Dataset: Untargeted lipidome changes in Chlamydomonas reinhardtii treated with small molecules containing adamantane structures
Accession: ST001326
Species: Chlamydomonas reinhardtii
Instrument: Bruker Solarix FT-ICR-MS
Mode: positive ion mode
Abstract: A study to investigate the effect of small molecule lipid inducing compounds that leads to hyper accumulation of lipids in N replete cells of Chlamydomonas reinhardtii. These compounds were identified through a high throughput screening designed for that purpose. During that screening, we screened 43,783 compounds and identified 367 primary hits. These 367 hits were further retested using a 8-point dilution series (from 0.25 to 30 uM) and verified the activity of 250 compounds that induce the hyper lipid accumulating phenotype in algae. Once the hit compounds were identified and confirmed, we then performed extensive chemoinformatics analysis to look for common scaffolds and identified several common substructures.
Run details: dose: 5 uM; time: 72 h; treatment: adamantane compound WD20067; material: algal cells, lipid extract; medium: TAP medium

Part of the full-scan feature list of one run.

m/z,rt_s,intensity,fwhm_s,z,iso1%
647.031,1476,2.1e6,5,-,-
789.598,1476,2.1e6,11,-,-
950.559,1477,9.1e6,15,-,-
1514.071,1477,8.2e6,13,1,39
871.750,1477,6.5e6,5,-,-
1460.038,1477,5.8e6,12,-,-
1490.972,1477,5.6e6,9,1,109
756.790,1477,3.6e6,6,-,-
290.493,1477,2.6e6,9,3,76
435.697,1477,2.4e6,10,-,-
218.131,1477,2.1e6,27,-,-
189.138,1478,1.1e7,8,-,-
768.541,1478,9.3e6,7,1,38
704.383,1478,9.2e6,8,1,47
1611.000,1478,7.1e6,11,1,109
1928.178,1478,4.2e6,27,-,-
706.486,1478,3.2e6,15,-,-
778.482,1478,2.9e6,15,-,-
730.387,1478,2.7e6,15,1,50
1440.938,1478,2.7e6,12,1,69
1464.981,1478,2.4e6,7,-,-
1466.982,1478,2.4e6,10,1,83
764.508,1478,2.4e6,7,-,-
1519.009,1478,2.2e6,7,-,-
352.233,1478,2.0e6,9,-,-
888.523,1478,2.0e6,11,-,-
436.231,1478,1.2e7,29,2,31
1743.745,1478,1.1e7,6,-,-
352.246,1478,6.5e6,13,-,-
1497.012,1478,4.2e6,11,1,81
873.686,1478,2.2e6,9,-,-
768.499,1479,6.8e6,9,-,-
872.757,1479,4.7e6,10,-,-
1928.139,1479,4.4e6,8,-,-
1570.974,1479,3.3e6,27,-,-
1924.002,1479,2.9e6,9,-,-
610.528,1479,2.7e6,13,-,-
1464.009,1479,2.4e6,5,-,-
1429.950,1479,2.1e6,10,1,108
1622.028,1480,8.6e6,9,1,109
